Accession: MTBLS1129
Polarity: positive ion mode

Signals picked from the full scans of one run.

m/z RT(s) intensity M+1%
524.958 139 3.4e3 72
243.184 140 2.8e4 29
346.223 140 1.2e4 18
485.359 140 4.3e4 24
170.060 140 1.9e4 10
289.049 140 1.6e4 -
159.092 140 1.2e4 -
373.001 140 6.2e3 -
142.066 140 5.6e3 -
302.081 140 4.3e3 -
118.066 141 4.2e4 7
205.097 141 2.9e4 10
117.058 141 1.0e4 -
132.081 141 9.7e3 13
178.135 141 9.6e3 -
115.055 141 8.9e3 -
130.065 141 7.2e3 -
622.326 141 7.0e3 40
306.040 141 6.2e3 -
622.076 141 5.5e3 98
243.044 141 5.5e3 -
498.063 141 3.6e3 -
261.143 141 5.1e3 -
284.071 141 4.1e3 -
414.907 141 1.6e4 60
590.315 141 6.0e3 -
621.861 141 4.0e3 -
590.061 142 4.1e3 78
708.108 142 4.0e3 129
708.357 142 6.7e3 -
566.887 142 4.1e3 -
566.894 142 3.8e3 -
734.300 143 1.3e4 29
386.629 143 1.3e4 35
486.667 143 3.7e3 51
577.262 143 2.5e4 20
441.331 143 6.8e3 26
114.091 143 8.9e3 -
239.969 144 7.3e3 20
437.261 144 2.1e4 44
459.242 144 3.5e3 31
261.143 145 1.1e4 -
346.223 145 4.4e3 -
442.558 145 1.0e4 78
272.936 145 7.4e3 -
718.308 146 7.2e3 34
378.630 146 5.3e3 39
305.158 146 4.6e4 11
283.175 146 1.7e4 -
220.026 147 4.0e3 -
155.155 147 7.2e3 -
316.212 148 7.7e3 16
239.966 148 7.7e3 -
70.013 148 5.2e3 -
239.969 149 8.3e3 -
301.119 149 7.3e3 12
174.022 150 8.4e3 -
384.773 150 6.9e3 53
197.173 150 9.7e3 -
268.656 150 5.9e3 -
274.965 150 4.0e3 -
222.147 151 5.1e3 -
279.097 151 4.6e4 13
398.198 151 3.3e4 -
88.954 151 1.8e4 -
188.922 151 9.6e3 -
299.047 151 6.4e3 -
120.082 151 4.9e3 -
100.112 151 3.5e3 -
585.374 152 1.3e4 28
293.191 152 3.8e3 37
523.231 152 4.6e3 73
510.584 152 2.3e4 81
765.367 152 4.6e3 70
396.872 153 5.0e3 62
231.907 153 4.4e3 -
349.184 153 4.9e4 11
327.200 153 2.6e4 13
130.159 153 5.0e3 -
365.156 153 3.8e3 -
344.227 154 2.0e4 13
279.133 154 6.5e3 -
653.326 154 4.7e3 -
147.093 155 4.6e3 13
272.933 155 7.8e3 -
257.979 155 8.8e3 -
472.288 155 4.9e3 63
239.969 156 8.4e3 -
231.910 156 4.7e3 -
246.170 156 6.7e3 -
621.195 156 1.3e4 52
710.511 156 1.1e4 -
456.232 156 5.4e3 46
660.775 156 5.4e3 -
660.919 156 5.1e3 -
770.736 156 4.6e3 72
660.627 156 3.8e3 -
452.728 156 3.7e3 55
770.568 156 3.6e3 123
709.937 157 5.7e4 -
710.078 157 5.6e4 -
710.221 157 4.4e4 -
828.091 157 3.9e4 5
709.795 157 3.8e4 7
827.920 157 3.3e4 116
828.422 157 2.7e4 -
710.363 157 2.4e4 -
621.318 157 1.7e4 -
621.450 157 1.5e4 -
993.706 157 1.4e4 6
993.504 157 1.4e4 13
710.504 157 1.4e4 -
709.650 157 1.4e4 41
621.572 157 1.4e4 -
827.754 157 1.1e4 83
993.904 157 1.1e4 -
993.304 157 1.0e4 35
621.695 157 8.5e3 -
834.413 157 8.0e3 50
994.105 157 7.2e3 -
834.245 157 6.4e3 131
834.748 157 5.8e3 -
621.070 157 5.7e3 -
661.060 157 4.4e3 -
621.823 157 4.2e3 -
715.359 157 4.0e3 -
993.103 157 3.9e3 -
715.498 157 3.8e3 -
652.807 157 1.6e4 61
448.189 157 4.5e3 54
745.417 157 9.2e3 34
392.187 157 5.7e3 -
373.215 157 4.6e3 34
456.846 158 5.6e3 -
457.046 158 4.7e3 -
574.494 158 4.6e3 -
570.553 158 3.9e3 92
574.697 158 3.8e3 -
442.590 158 3.4e3 82
456.650 158 4.6e3 -
570.805 158 4.6e3 -
574.296 158 3.6e3 -
246.170 159 4.1e3 -
371.228 160 1.6e4 -
393.208 160 4.2e4 14
388.253 160 4.1e4 14
742.130 160 5.8e3 51
409.183 160 4.2e3 -
495.089 160 3.8e3 48
593.906 160 1.3e4 -
594.108 160 1.0e4 -
593.708 160 9.1e3 16
594.308 160 6.4e3 -
706.226 160 4.5e3 -
706.375 160 3.7e3 -
272.936 161 7.6e3 -
706.081 161 5.6e3 -
823.592 161 4.0e3 -
705.940 161 3.9e3 -
699.355 161 4.8e3 48
699.102 161 3.6e3 127
239.969 161 8.5e3 -
274.965 161 3.7e3 -
336.194 161 3.5e3 -
215.128 161 1.3e4 16
543.616 161 7.5e3 83
377.145 161 3.9e3 -
617.361 162 4.7e4 23
328.158 162 1.0e4 32
147.092 162 1.2e4 12
759.171 162 3.4e4 2
948.210 162 2.2e4 95
777.884 162 2.2e4 54
777.633 162 1.3e4 141
948.960 162 1.3e4 -
766.561 162 7.8e3 -
766.762 162 6.2e3 -
957.946 162 5.5e3 -
787.370 162 4.1e3 49
758.973 163 4.2e4 5
758.775 163 3.8e4 13
948.460 163 2.7e4 9
759.373 163 2.1e4 -
758.572 163 1.4e4 70
947.961 163 9.1e3 -
766.361 163 7.2e3 -
957.695 163 5.1e3 96
766.961 163 4.3e3 -
330.205 163 4.1e3 -
793.383 163 3.4e3 -
749.374 163 1.3e4 45
749.123 163 9.0e3 118
231.907 163 4.9e3 -
587.321 164 3.5e3 60
491.932 164 7.1e3 72
506.268 165 4.1e3 44
478.488 165 1.6e4 -
478.239 165 1.6e4 52
637.311 165 8.3e3 103
432.281 165 5.9e4 16
437.235 165 4.4e4 16
415.253 165 1.1e4 18
538.531 165 9.7e3 83
453.207 165 4.3e3 20
478.988 165 3.8e3 -
538.783 166 1.2e4 -
431.227 166 4.2e3 -
539.285 166 3.8e3 -
599.389 166 3.0e4 27
300.199 166 1.1e4 33
343.131 166 1.6e4 -
360.236 166 5.5e3 21
274.968 166 3.5e3 -
397.227 167 6.5e3 46
106.085 167 3.9e3 -
239.969 167 8.5e3 -
441.786 167 4.4e3 51
555.362 168 3.7e3 28
481.261 170 3.5e4 17
272.933 170 8.0e3 -
459.279 170 6.7e3 30
231.907 170 4.5e3 -
497.234 170 3.5e3 31
565.604 172 3.6e4 93
433.944 172 4.8e3 41
578.252 172 4.8e3 87
434.192 172 4.3e3 18
847.898 172 3.8e3 91
594.616 172 3.5e3 89
393.453 173 7.1e3 -
523.933 173 5.3e3 73
416.229 173 3.9e3 -
215.092 173 3.8e3 -
393.202 173 7.7e3 44
520.803 173 6.2e3 61
231.907 174 4.8e3 -
503.305 174 4.6e3 26
520.332 175 5.8e4 17
525.287 175 2.6e4 19
515.953 177 4.3e3 78
126.989 177 3.7e3 -
563.282 178 3.8e3 58
272.933 178 8.3e3 -
564.358 178 5.4e4 22
569.313 178 2.1e4 23
547.332 178 3.8e3 -
459.231 180 2.3e4 56
459.480 180 2.2e4 -
611.969 180 1.3e4 100
459.982 180 5.1e3 -
265.223 181 8.2e3 -
298.046 181 4.1e4 -
88.954 181 1.6e4 -
318.881 181 9.8e3 -
194.154 181 8.6e3 -
280.100 181 7.5e3 -
468.716 181 6.2e3 -
231.908 181 5.9e3 -
100.112 181 3.7e3 -
167.013 181 1.9e4 -
255.945 182 2.1e4 -
608.385 182 4.6e4 22
613.341 182 1.6e4 22
783.855 182 7.4e3 78
535.553 182 3.6e3 82
239.966 182 9.3e3 -
257.975 183 7.4e3 -
646.851 183 4.1e3 -
418.729 183 3.4e3 -
532.331 184 4.7e3 24
239.969 184 9.5e3 -
652.412 185 3.7e4 23
657.367 185 1.4e4 -
556.990 185 4.9e3 83
257.979 186 7.1e3 -
243.206 187 2.7e4 13
726.339 187 1.5e4 76
497.212 187 4.3e3 74
239.966 187 9.8e3 -
576.359 187 5.8e3 28
470.761 188 2.6e4 53
489.733 188 3.5e3 54
655.887 188 6.8e3 76
696.437 189 3.0e4 26
701.394 189 9.8e3 26
348.723 189 5.4e3 29
340.210 189 3.4e3 34
273.166 189 1.7e4 12
257.975 189 7.4e3 19
217.107 189 6.3e3 -
239.088 190 2.9e4 -
229.141 190 1.1e4 11
260.185 190 4.1e3 -
358.715 190 6.4e3 35
184.003 190 9.8e3 -
118.123 190 6.2e3 -
241.105 191 9.6e3 -
620.384 191 6.6e3 26
740.462 191 2.6e4 28
745.418 191 7.9e3 40
370.734 191 7.7e3 -
379.249 191 4.1e3 39
232.927 192 8.2e3 -
286.227 193 2.3e4 39
282.907 193 3.6e3 -
430.243 193 2.5e4 19
271.117 193 5.3e3 -
784.489 194 2.1e4 29
392.749 194 8.3e3 37
789.446 194 6.9e3 -
664.412 194 5.7e3 28
403.740 194 3.9e3 -
401.262 194 8.1e3 39
645.593 195 4.3e3 46
339.046 196 1.4e4 17
215.050 196 7.4e3 -
450.040 196 7.2e3 -
645.344 196 3.4e3 97
259.203 196 1.1e4 -
828.515 196 1.7e4 33
423.276 196 1.2e4 40
414.761 196 9.2e3 39
833.468 196 5.6e3 36
425.753 196 4.6e3 44
406.050 197 4.6e3 -
203.063 198 7.7e3 -
299.110 198 1.5e4 12
445.289 199 1.8e4 39
872.540 199 1.4e4 34
436.776 199 7.8e3 49
877.496 199 4.9e3 -
90.526 199 3.9e3 -
447.767 199 6.5e3 43
285.131 199 8.1e3 14
494.280 199 3.5e3 49
766.933 200 5.6e3 -
846.069 200 1.6e4 -
185.115 200 1.4e4 -
766.779 200 8.2e3 -
846.368 200 6.3e3 -
857.571 200 5.5e3 -
952.634 200 4.4e3 -
846.270 200 1.1e4 -
939.850 200 8.4e3 -
857.473 200 7.2e3 -
830.595 200 6.6e3 -
779.795 200 5.6e3 -
905.918 200 5.4e3 -
996.511 200 4.6e3 -
830.762 200 4.3e3 -
996.615 200 3.5e3 -
769.245 201 2.1e4 -
845.965 201 1.5e4 -
769.425 201 1.4e4 -
651.057 201 8.7e3 -
769.610 201 6.0e3 -
467.301 201 2.2e4 42
916.567 201 1.1e4 35
779.613 201 9.8e3 -
714.730 201 8.6e3 -
469.778 201 7.4e3 47
118.064 201 5.5e3 -
952.408 201 3.6e3 113
921.522 201 3.6e3 44
458.787 201 8.6e3 40
939.740 201 6.5e3 176
240.150 201 1.4e4 16
952.521 201 4.1e3 -
939.958 202 9.9e3 -
536.280 202 5.0e3 69
516.294 202 3.7e3 72
940.182 202 7.9e3 -
942.392 202 1.0e4 88
641.250 202 5.0e3 95
940.297 203 5.3e3 -
489.313 203 2.8e4 44
960.591 203 1.1e4 36
491.792 203 8.1e3 45
480.799 203 7.8e3 45
538.306 203 3.9e3 46
998.812 204 7.9e3 29
257.979 204 6.3e3 -
185.022 205 6.8e3 -
429.275 205 3.7e3 49
511.329 205 3.1e4 45
513.804 205 9.5e3 53
502.815 205 7.1e3 46
560.321 205 4.3e3 52
203.063 206 9.4e3 -
156.041 206 4.7e3 -
582.331 207 4.3e3 58
533.341 207 3.5e4 49
535.820 207 1.1e4 49
524.827 207 6.7e3 55
451.289 207 4.8e3 42
118.121 207 5.9e3 -
703.573 208 4.5e3 -
215.092 208 3.7e3 -
239.966 208 9.3e3 -
555.353 208 3.8e4 51
